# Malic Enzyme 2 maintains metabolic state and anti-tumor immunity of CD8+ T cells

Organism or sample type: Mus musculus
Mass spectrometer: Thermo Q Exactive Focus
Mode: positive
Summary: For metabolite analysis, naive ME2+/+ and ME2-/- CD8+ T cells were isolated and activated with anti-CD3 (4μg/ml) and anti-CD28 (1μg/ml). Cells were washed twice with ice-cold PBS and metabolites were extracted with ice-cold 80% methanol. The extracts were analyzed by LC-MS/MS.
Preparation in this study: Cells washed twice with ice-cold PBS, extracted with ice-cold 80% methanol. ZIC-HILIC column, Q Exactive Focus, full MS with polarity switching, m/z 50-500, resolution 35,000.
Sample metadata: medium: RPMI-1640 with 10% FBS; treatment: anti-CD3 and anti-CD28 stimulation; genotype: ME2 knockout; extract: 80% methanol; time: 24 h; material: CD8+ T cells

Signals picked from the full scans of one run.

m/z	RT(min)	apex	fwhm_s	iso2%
390.911	15.10	1.4e6	7	-
807.492	15.10	1.1e6	5	-
712.921	15.10	1.0e6	6	-
818.971	15.12	2.0e6	18	-
784.938	15.12	1.9e6	11	-
720.056	15.12	1.4e6	6	-
96.331	15.12	1.1e6	5	-
351.998	15.12	9.3e5	5	-
685.935	15.14	2.0e6	7	-
597.470	15.14	1.8e6	9	-
510.449	15.14	1.3e6	6	-
825.939	15.16	2.3e6	5	-
294.964	15.16	1.8e6	16	-
849.940	15.16	1.8e6	9	-
762.913	15.16	9.5e5	5	-
756.458	15.18	2.0e6	29	-
436.012	15.18	1.6e6	9	-
376.967	15.18	1.5e6	13	-
180.978	15.18	1.4e6	5	-
84.669	15.18	8.6e5	7	-
802.474	15.20	2.3e6	19	-
925.478	15.20	1.8e6	8	-
744.937	15.20	7.0e5	2	-
544.483	15.22	2.3e6	24	-
445.486	15.22	1.9e6	6	-
826.982	15.22	1.9e6	8	-
879.463	15.22	1.9e6	18	-
444.943	15.22	1.9e6	14	-
301.141	15.22	1.7e6	51	-
600.019	15.22	1.7e6	10	-
931.944	15.22	1.6e6	8	-
493.008	15.22	1.6e6	5	-
498.970	15.22	1.5e6	8	-
739.983	15.22	7.6e5	2	-
856.003	15.23	2.5e6	13	-
419.992	15.23	2.4e6	38	-
990.487	15.23	2.1e6	19	-
87.220	15.23	2.1e6	32	-
626.486	15.23	2.0e6	8	-
742.968	15.23	1.8e6	32	-
